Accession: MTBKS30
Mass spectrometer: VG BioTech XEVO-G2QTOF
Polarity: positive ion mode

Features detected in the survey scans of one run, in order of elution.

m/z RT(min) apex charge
190.954 7.62 1.8e2 -
188.960 7.62 1.4e2 -
171.992 7.62 1.4e2 -
163.040 7.62 1.8e2 -
293.216 7.62 1.3e2 -
187.109 7.63 1.9e2 -
197.155 7.63 1.2e2 -
141.981 7.63 2.3e2 -
113.017 7.63 2.0e2 -
185.153 7.63 1.9e2 -
90.507 7.66 3.1e2 -
190.960 7.66 2.7e2 -
269.211 7.66 2.5e2 -
140.995 7.66 1.9e2 -
131.534 7.66 1.4e2 -
157.997 7.66 1.3e2 -
188.956 7.67 1.9e2 -
149.025 7.67 1.6e2 -
251.205 7.68 2.0e2 1
223.992 7.68 1.8e2 -
102.033 7.68 1.3e2 -
284.913 7.68 1.2e2 -
186.954 7.68 2.3e2 -
181.161 7.68 2.1e2 -
213.188 7.68 1.7e2 -
433.241 7.68 1.5e2 -
182.985 7.69 1.5e2 -
110.020 7.69 2.9e2 -
156.989 7.69 1.9e2 -
188.959 7.69 1.8e2 -
91.502 7.70 1.5e2 -
169.980 7.71 1.8e2 -
305.572 7.72 3.3e2 -
308.112 7.72 1.5e2 -
1022.406 7.73 3.9e2 -
345.597 7.73 3.8e2 -
1021.399 7.73 3.7e2 -
1021.361 7.73 2.9e2 -
556.256 7.73 1.8e2 -
130.965 7.73 1.6e2 -
308.116 7.73 1.4e2 -
153.129 7.74 2.2e2 -
199.172 7.75 1.5e2 -
303.576 7.75 1.4e2 -
324.088 7.76 3.6e2 -
316.096 7.76 2.1e2 -
131.531 7.76 2.2e2 -
345.606 7.76 1.8e2 -
90.506 7.77 3.3e2 -
163.037 7.77 1.9e2 -
156.990 7.81 1.7e2 -
154.992 7.81 1.5e2 -
269.212 7.82 2.9e2 -
110.019 7.83 3.0e2 -
130.010 7.83 2.0e2 -
91.507 7.83 1.5e2 -
465.224 7.83 2.6e2 -
213.183 7.83 1.5e2 -
83.061 7.83 1.2e2 -
130.966 7.84 2.6e2 -
251.201 7.84 2.4e2 -
156.994 7.84 1.5e2 -
269.209 7.84 1.6e2 -
190.954 7.84 1.5e2 -
90.508 7.85 2.9e2 -
281.243 7.85 2.4e2 -
140.995 7.85 2.3e2 -
131.532 7.85 1.7e2 -
163.149 7.85 1.4e2 -
197.152 7.85 1.2e2 -
186.982 7.85 3.1e2 -
295.226 7.85 1.5e2 -
154.965 7.85 1.4e2 -
91.504 7.86 2.0e2 -
130.006 7.86 1.8e2 -
182.960 7.86 1.6e2 -
141.982 7.86 2.1e2 -
169.976 7.87 3.1e2 -
186.956 7.87 2.0e2 -
113.018 7.87 2.3e2 -
112.518 7.87 2.2e2 -
251.209 7.88 1.9e2 -
318.302 7.88 1.8e2 -
113.061 7.88 1.3e2 -
188.957 7.88 2.8e2 -
195.992 7.88 2.2e2 -
182.985 7.88 1.6e2 -
157.998 7.89 1.4e2 -
163.042 7.89 1.4e2 -
110.020 7.89 3.9e2 -
297.242 7.89 1.4e2 -
199.170 7.89 2.4e2 -
190.958 7.89 2.3e2 -
158.007 7.89 2.0e2 -
128.949 7.90 1.6e2 -
511.187 7.90 1.6e2 -
223.990 7.91 3.3e2 -
213.185 7.91 2.0e2 -
141.984 7.91 2.6e2 -
171.146 7.91 1.7e2 -
281.249 7.92 1.8e2 -
110.018 7.92 1.6e2 -
269.210 7.92 1.5e2 -
181.158 7.92 1.2e2 -
158.002 7.93 2.6e2 -
251.200 7.93 2.7e2 -
156.991 7.93 2.0e2 -
188.953 7.93 1.3e2 -
102.013 7.93 1.2e2 -
109.520 7.93 1.2e2 -
213.188 7.94 1.8e2 -
163.148 7.94 1.2e2 -
131.535 7.95 1.9e2 -
147.928 7.95 1.5e2 -
90.506 7.95 3.6e2 -
140.996 7.95 2.3e2 -
153.127 7.95 1.3e2 -
112.518 7.97 2.9e2 -
169.086 7.97 1.3e2 -
171.994 7.97 1.2e2 -
295.225 7.97 1.2e2 -
169.976 7.98 1.7e2 -
213.184 7.98 2.5e2 -
163.037 7.98 1.9e2 -
199.173 7.99 2.0e2 -
156.992 7.99 2.0e2 -
165.985 7.99 1.2e2 -
130.009 7.99 1.9e2 -
149.931 7.99 2.0e2 -
221.973 7.99 1.2e2 -
163.040 8.00 2.1e2 -
269.211 8.00 1.7e2 -
182.982 8.00 1.2e2 -
186.955 8.01 1.9e2 -
140.995 8.01 1.6e2 -
158.006 8.01 1.8e2 -
128.953 8.01 1.4e2 -
281.247 8.01 3.3e2 1
158.987 8.01 1.7e2 -
131.532 8.02 2.1e2 -
269.208 8.02 2.3e2 -
143.956 8.03 1.7e2 -
132.529 8.03 1.2e2 -
90.507 8.03 3.3e2 -
91.503 8.03 2.0e2 -
112.521 8.03 1.6e2 -
130.966 8.04 1.5e2 -
101.070 8.04 1.4e2 -
186.959 8.04 2.6e2 -
188.958 8.04 2.3e2 -
186.981 8.05 3.9e2 -
110.018 8.05 2.3e2 -
171.151 8.05 1.6e2 -
147.930 8.05 2.4e2 -
269.212 8.05 1.7e2 -
165.981 8.05 1.2e2 -
227.199 8.06 1.6e2 -
111.521 8.06 4.0e2 -
140.998 8.06 1.5e2 -
223.989 8.07 1.6e2 -
188.962 8.07 1.5e2 -
154.965 8.07 1.3e2 -
295.228 8.07 2.5e2 -
141.982 8.07 2.0e2 -
153.129 8.07 1.6e2 -
147.930 8.08 2.6e2 -
156.989 8.08 2.6e2 -
186.980 8.08 2.1e2 -
182.984 8.08 1.5e2 -
253.186 8.08 1.2e2 -
129.125 8.09 2.1e2 -
153.137 8.09 1.3e2 -
113.017 8.09 2.6e2 -
199.171 8.09 1.6e2 -
251.204 8.09 1.3e2 -
167.141 8.10 1.4e2 -
186.955 8.10 1.5e2 -
153.125 8.11 2.5e2 -
149.931 8.11 1.7e2 -
188.958 8.11 2.3e2 -
195.992 8.11 2.2e2 -
111.120 8.11 1.9e2 -
190.956 8.11 1.7e2 -
251.190 8.12 2.1e2 -
190.953 8.12 1.5e2 -
269.209 8.12 1.2e2 -
209.193 8.12 1.4e2 -
227.201 8.12 1.3e2 -
149.927 8.15 1.3e2 -
182.959 8.16 2.0e2 -
163.040 8.16 1.9e2 -
190.958 8.17 1.6e2 -
387.200 8.17 2.2e2 -
188.954 8.17 1.6e2 -
269.210 8.17 1.4e2 -
281.248 8.18 3.2e2 -
156.990 8.18 3.1e2 -
223.988 8.18 2.9e2 -
186.978 8.18 2.9e2 -
297.240 8.18 1.4e2 -
